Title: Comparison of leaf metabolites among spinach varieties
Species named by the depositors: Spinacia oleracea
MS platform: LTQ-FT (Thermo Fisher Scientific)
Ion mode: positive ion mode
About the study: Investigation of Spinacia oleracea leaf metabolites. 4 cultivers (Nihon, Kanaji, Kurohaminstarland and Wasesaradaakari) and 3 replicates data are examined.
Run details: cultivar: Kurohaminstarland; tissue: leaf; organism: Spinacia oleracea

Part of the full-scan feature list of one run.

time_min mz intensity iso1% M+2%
3.28 754.070 4.8e3 - -
3.28 379.031 4.5e3 - -
3.34 215.850 4.6e3 - -
3.37 308.001 4.0e4 - -
3.37 309.998 3.3e4 - -
3.37 541.281 2.8e4 - -
3.37 188.019 1.5e4 - -
3.37 304.637 1.0e4 - -
3.37 415.449 1.0e4 - -
3.37 609.242 7.7e3 - -
3.37 117.590 5.9e3 - -
3.37 811.350 4.3e3 - -
3.40 405.209 1.0e4 - -
3.40 380.038 9.6e3 - -
3.40 554.265 5.1e3 - -
3.43 235.182 2.1e4 - -
3.45 547.935 1.3e4 - -
3.53 117.590 7.4e3 - -
3.53 1219.562 7.0e3 - -
3.53 1139.654 6.8e3 - -
3.53 641.271 5.3e3 - -
3.53 405.455 4.1e3 - -
3.61 751.069 1.0e4 - -
3.61 611.215 3.9e3 - -
3.64 188.019 1.7e4 - -
3.64 810.348 1.4e4 - -
3.64 189.018 1.2e4 - -
3.64 378.046 7.9e3 - -
3.64 378.020 6.8e3 - -
3.67 810.935 2.4e4 - -
3.67 405.460 9.9e3 - -
3.67 379.033 5.1e3 - -
3.74 1361.764 7.4e3 - -
3.74 377.036 6.8e3 - -
3.74 469.354 5.6e3 - -
3.77 188.019 1.8e4 - -
3.77 984.313 1.2e4 - -
3.77 609.242 9.3e3 - -
3.77 394.330 6.4e3 - -
3.77 554.264 5.7e3 - -
3.77 811.452 4.2e3 - -
3.79 308.001 4.5e4 19 82
3.79 541.282 2.8e4 - -
3.79 304.637 1.2e4 - -
3.79 1080.553 1.2e4 - -
3.79 311.995 1.2e4 - -
3.79 810.951 1.2e4 - -
3.79 541.617 8.5e3 - -
3.79 540.934 5.9e3 - -
3.79 237.187 5.5e3 - -
3.82 570.334 4.2e3 - -
3.85 381.036 3.0e4 - -
3.85 415.449 1.0e4 - -
3.85 378.020 6.2e3 - -
3.88 382.029 2.3e4 - -
3.88 189.018 1.5e4 - -
3.88 376.023 9.4e3 - -
3.88 376.049 5.8e3 - -
3.88 811.348 5.8e3 - -
3.88 405.218 4.3e3 - -
3.92 1116.057 5.6e3 - -
3.95 415.198 1.5e4 - -
3.95 812.919 5.9e3 - -
3.95 305.143 5.8e3 - -
3.98 610.266 1.3e4 - -
4.01 309.998 2.9e4 - -
4.01 553.248 4.5e3 - -
4.07 359.753 7.4e3 - -
4.10 359.750 7.3e3 - -
4.10 987.312 7.2e3 - -
4.10 819.416 6.5e3 - -
4.10 269.811 6.4e3 - -
4.14 381.035 2.3e4 - -
4.14 188.020 1.4e4 - -
4.14 540.599 9.1e3 - -
4.14 1495.698 8.6e3 - -
4.14 539.627 6.6e3 - -
4.17 610.267 1.0e4 - -
4.20 541.292 4.1e3 - -
4.23 561.936 5.4e3 - -
4.28 376.023 8.3e3 - -
4.28 311.001 6.4e3 - -
4.28 117.591 5.0e3 - -
4.31 415.198 1.7e4 - -
4.31 415.449 1.3e4 - -
4.31 189.018 1.3e4 - -
4.31 376.050 5.7e3 - -
4.31 810.469 4.0e3 - -
4.35 378.020 6.4e3 - -
4.35 609.311 5.8e3 53 -
4.38 405.212 8.5e3 - -
4.38 117.590 6.9e3 - -
4.41 308.001 4.1e4 - -
4.41 309.998 3.2e4 - -
4.41 188.019 1.9e4 - -
4.41 610.267 1.6e4 - -
4.41 810.348 1.5e4 - -
4.41 189.018 1.5e4 - -
4.41 311.995 1.0e4 - -
4.41 376.023 9.9e3 - -
4.41 405.460 8.6e3 - -
4.41 304.637 8.5e3 - -
4.41 625.276 7.3e3 - -
4.41 1360.764 6.8e3 - -
4.41 608.268 6.4e3 - -
4.41 405.466 4.5e3 - -
4.44 641.271 5.3e3 - -
4.49 1362.267 6.7e3 - -
4.49 553.248 5.2e3 - -
4.49 811.453 4.3e3 - -
4.52 609.243 8.0e3 - -
4.57 308.001 2.7e4 - -
4.57 304.637 7.5e3 - -
4.57 377.036 6.7e3 - -
4.60 188.020 1.5e4 - -
4.60 189.020 4.7e3 - -
4.65 757.062 4.6e3 - -
4.65 405.217 4.0e3 - -
4.68 1253.530 6.4e3 - -
4.74 311.001 7.9e3 - -
4.78 188.019 1.8e4 - -
4.78 562.336 1.1e4 - -
4.78 984.312 1.1e4 - -
4.78 811.883 1.0e4 - -
4.78 405.460 9.7e3 - -
4.78 359.749 8.1e3 - -
4.78 269.813 7.0e3 - -
4.78 359.744 6.7e3 - -
4.78 236.186 4.6e3 - -
4.81 548.269 1.2e4 - -
4.81 304.637 9.7e3 - -
4.81 541.615 8.5e3 - -
4.81 377.032 5.3e3 - -
4.84 608.266 5.7e3 - -
4.87 311.995 1.1e4 - -
4.87 539.619 9.1e3 - -
4.87 540.934 6.9e3 - -
4.87 553.582 4.4e3 - -
4.92 1360.760 1.0e4 - -
4.92 819.415 8.7e3 - -
4.92 987.312 5.6e3 - -
5.02 188.021 6.0e3 - -
5.11 554.264 7.4e3 - -
5.11 1081.221 6.6e3 - -
5.11 117.590 4.7e3 - -
5.13 308.001 3.9e4 - -
5.13 188.019 1.8e4 - -
5.13 610.267 1.6e4 - -
5.13 415.449 8.5e3 - -
5.13 540.956 5.8e3 - -
5.21 269.813 6.3e3 - -
5.21 811.939 4.2e3 - -
5.21 553.246 4.2e3 - -
5.21 382.040 4.1e3 - -
5.29 309.998 3.1e4 - -
5.29 378.027 2.6e4 - -
5.29 189.018 1.2e4 - -
5.29 304.637 9.2e3 - -
5.29 611.269 4.8e3 - -
5.32 609.242 5.9e3 - -
5.32 310.001 4.0e3 - -
5.35 235.182 2.3e4 - -
5.35 469.354 7.3e3 - -
5.45 1219.561 7.0e3 - -
5.48 117.591 6.0e3 - -
5.48 359.741 5.4e3 - -
5.48 757.061 5.3e3 - -
5.51 987.313 5.2e3 - -
5.53 304.637 8.8e3 - -
5.53 562.838 6.7e3 - -
5.56 189.019 1.0e4 - -
5.56 311.001 6.1e3 - -
5.56 305.143 6.1e3 - -
5.56 405.464 5.7e3 - -
5.56 1116.058 5.2e3 - -
5.56 190.017 4.7e3 - -
5.59 810.935 3.7e4 - -
5.59 415.198 1.8e4 - -
5.59 810.952 1.1e4 - -
5.59 405.460 1.1e4 - -
5.59 377.046 8.8e3 - -
5.59 376.023 8.5e3 - -
5.59 609.243 7.9e3 - -
5.59 117.590 7.4e3 - -
5.59 189.020 5.0e3 - -
5.59 811.451 4.6e3 - -
5.63 376.031 4.8e4 - -
5.63 394.333 1.0e4 - -
5.63 1140.657 5.7e3 - -
5.63 812.921 5.0e3 - -
5.66 188.019 1.7e4 - -
5.66 394.339 7.6e3 - -
5.66 188.021 6.5e3 - -
5.66 540.955 6.2e3 - -
5.66 378.020 6.1e3 - -
5.69 308.001 4.4e4 - -
5.69 309.998 3.3e4 - -
5.69 610.268 1.6e4 - -
5.69 1361.763 1.1e4 - -
5.69 810.850 1.0e4 - -
5.69 304.637 9.1e3 - -
5.69 1253.533 7.0e3 - -
5.69 554.266 4.5e3 - -
5.69 405.216 4.0e3 - -
5.72 311.994 1.0e4 - -
5.72 405.197 9.9e3 - -
5.72 547.935 7.9e3 - -
5.75 405.209 1.6e4 - -
5.75 844.458 6.2e3 - -
5.75 570.813 4.6e3 - -
5.77 1361.260 9.6e3 - -
5.77 405.452 7.3e3 - -
5.80 304.636 7.8e3 - -
5.80 811.350 5.3e3 - -
5.80 1101.635 4.0e3 - -
5.85 359.755 6.2e3 - -
5.88 308.000 3.8e4 - -
5.90 570.312 4.3e3 - -
5.93 548.269 8.0e3 - -
5.96 541.616 8.9e3 - -
5.96 379.030 4.8e3 - -
5.99 405.460 9.5e3 - -
5.99 811.939 4.4e3 - -
6.06 381.035 2.5e4 - -
6.06 553.930 1.7e4 - -
6.06 986.308 1.1e4 - -
6.06 1080.553 1.0e4 - -
6.09 269.809 6.8e3 - -
6.12 562.838 6.6e3 - -
6.31 394.335 5.6e4 - -
6.37 378.034 5.1e4 - -
6.47 620.238 3.5e4 - -
6.50 157.096 1.8e4 - -
6.53 487.165 5.8e4 - -
6.53 667.227 2.7e4 - -
6.53 523.186 2.5e4 - -
6.58 1369.467 4.4e4 - -
6.58 204.086 3.4e4 - -
6.61 705.184 3.6e4 - -
6.61 847.291 1.9e4 - -
6.66 263.016 4.1e4 - -
6.66 168.065 1.4e4 - -
6.68 1227.362 2.8e4 - -
6.68 885.247 2.7e4 - -
6.68 489.192 2.3e4 - -
6.71 495.113 3.6e4 - -
6.71 235.165 3.2e4 - -
6.71 381.071 2.9e4 - -
6.71 744.082 2.7e4 - -
6.71 811.417 1.8e4 - -
6.74 1044.380 5.8e4 - -
6.74 242.087 4.0e4 - -
6.74 704.211 2.9e4 - -
6.74 346.161 2.3e4 - -
6.74 360.142 1.8e4 - -
6.77 235.180 5.5e4 - -
6.77 493.116 3.4e4 - -
6.77 352.259 1.7e4 - -
6.77 235.176 1.1e4 - -
6.80 490.176 3.8e4 - -
6.80 249.206 2.1e4 - -
6.87 118.086 2.1e4 - -
6.90 159.113 5.6e4 - -
6.90 394.322 3.4e4 - -
6.92 478.141 4.3e4 - -
6.92 394.328 2.7e4 - -
6.92 118.086 2.5e4 - -
6.95 366.285 4.3e4 - -
7.00 237.060 5.1e4 - -
7.03 222.060 3.3e4 - -
7.03 609.268 1.0e4 - -
7.05 493.116 2.5e4 - -
7.05 383.077 2.0e4 - -
7.10 723.194 5.8e4 - -
7.10 381.071 1.5e4 - -
7.15 702.265 3.7e4 - -
7.15 495.113 3.5e4 - -
7.23 150.058 3.8e4 - -
7.23 380.032 3.2e4 - -
7.23 811.416 2.4e4 - -
7.26 235.180 5.5e4 - -
7.26 609.262 1.9e4 - -
7.28 765.133 1.3e4 - -
7.32 342.084 5.3e4 - -
7.32 150.057 9.9e3 - -
7.35 402.087 5.7e4 - -
7.35 404.034 2.7e4 - -
7.37 609.269 1.3e4 - -
7.40 191.085 2.0e4 - -
7.40 193.034 1.6e4 - -
7.43 230.987 2.2e4 - -
7.45 596.060 3.6e4 - -
7.45 575.092 2.3e4 - -
7.45 385.061 2.0e4 - -
7.48 500.048 5.2e4 - -
7.48 404.034 4.4e4 - -
7.48 234.060 2.9e4 - -
7.51 249.206 2.3e4 - -
7.51 308.021 1.9e4 - -
7.55 210.058 1.6e4 - -
7.55 791.083 1.3e4 - -
7.55 310.112 1.2e4 - -
7.58 786.140 1.3e4 - -
7.58 360.142 1.2e4 - -
7.61 807.060 2.8e4 - -
7.61 234.061 2.0e4 - -
7.61 266.232 1.8e4 - -
7.61 1495.692 1.6e4 - -
7.64 599.056 3.2e4 - -
7.64 650.136 1.6e4 - -
7.64 232.988 1.3e4 - -
7.66 479.079 2.6e4 - -
7.66 671.104 1.7e4 - -
7.66 236.184 1.5e4 - -
7.66 744.203 1.2e4 - -
7.69 376.042 1.1e4 - -
7.69 204.087 9.6e3 - -
7.71 380.032 4.0e4 24 -
7.71 615.034 3.1e4 - -
7.74 377.041 2.8e4 - -
7.74 308.021 1.9e4 - -
7.74 204.086 1.4e4 - -
7.74 765.134 1.1e4 - -
7.78 249.206 2.0e4 - -
7.81 765.122 1.5e4 - -
7.84 906.426 1.5e4 - -
7.84 522.202 8.3e3 - -
7.86 380.032 3.5e4 - -
7.86 266.232 3.0e4 - -
7.89 236.184 1.6e4 - -
7.94 188.019 8.5e3 - -
7.94 557.028 6.6e3 - -
7.97 189.018 4.6e3 - -
8.01 168.065 8.9e3 - -
8.04 230.990 3.5e4 - -
8.04 204.086 1.4e4 - -
8.04 460.202 9.4e3 - -
8.06 159.113 1.1e4 - -
8.06 198.185 1.1e4 - -
8.06 188.019 6.1e3 - -
8.09 266.232 3.2e4 - -
8.09 540.946 1.4e4 - -
8.09 164.074 8.9e3 - -
8.12 234.061 7.3e3 - -
8.12 325.113 6.6e3 - -
8.12 143.118 6.4e3 - -
8.17 811.916 1.5e4 - -
8.17 159.112 1.3e4 - -
8.17 376.042 1.1e4 - -
8.17 195.087 8.7e3 - -
8.20 497.110 9.3e3 - -
8.24 394.320 7.1e3 - -
8.27 236.184 1.5e4 - -
8.27 381.071 8.9e3 - -
8.30 515.091 5.3e3 - -
8.30 609.300 5.1e3 - -
8.33 249.206 2.2e4 - -
8.33 540.611 2.1e4 - -
8.33 224.185 8.9e3 - -
8.36 377.041 3.1e4 - -
8.36 308.091 9.5e3 - -
8.36 381.035 9.4e3 - -
8.39 361.153 1.4e4 - -
8.39 460.202 1.1e4 - -
8.39 1139.649 7.7e3 - -
8.47 266.232 3.4e4 - -
8.47 366.284 8.7e3 - -
8.47 360.142 6.7e3 - -
8.50 159.113 1.7e4 - -
8.53 236.183 1.6e4 - -
8.53 460.202 1.5e4 - -
8.53 224.185 1.2e4 - -
8.53 352.259 1.1e4 - -
8.53 188.019 6.6e3 - -
8.53 380.024 4.5e3 - -
8.56 541.280 1.0e4 - -
8.59 495.113 2.7e4 - -
8.59 159.113 1.9e4 - -
8.59 294.264 1.4e4 - -
8.59 324.207 1.0e4 - -
8.59 609.298 5.3e3 - -
8.62 493.116 3.0e4 - -
8.62 377.041 2.5e4 - -
8.62 204.086 1.0e4 - -
8.62 810.898 9.4e3 - -
8.62 376.045 5.0e3 - -
8.69 381.079 2.4e4 - -
8.69 811.917 2.1e4 - -
8.69 207.159 7.0e3 - -
8.69 610.210 6.2e3 - -
8.73 204.086 1.3e4 - -
8.73 551.351 5.5e3 - -
8.76 266.232 3.5e4 - -
8.76 308.091 2.0e4 - -
8.76 612.207 1.0e4 - -
8.76 198.185 9.5e3 - -
8.76 171.076 8.9e3 - -
8.79 496.117 6.1e3 - -
8.85 210.061 8.9e3 - -
8.85 223.107 8.2e3 - -
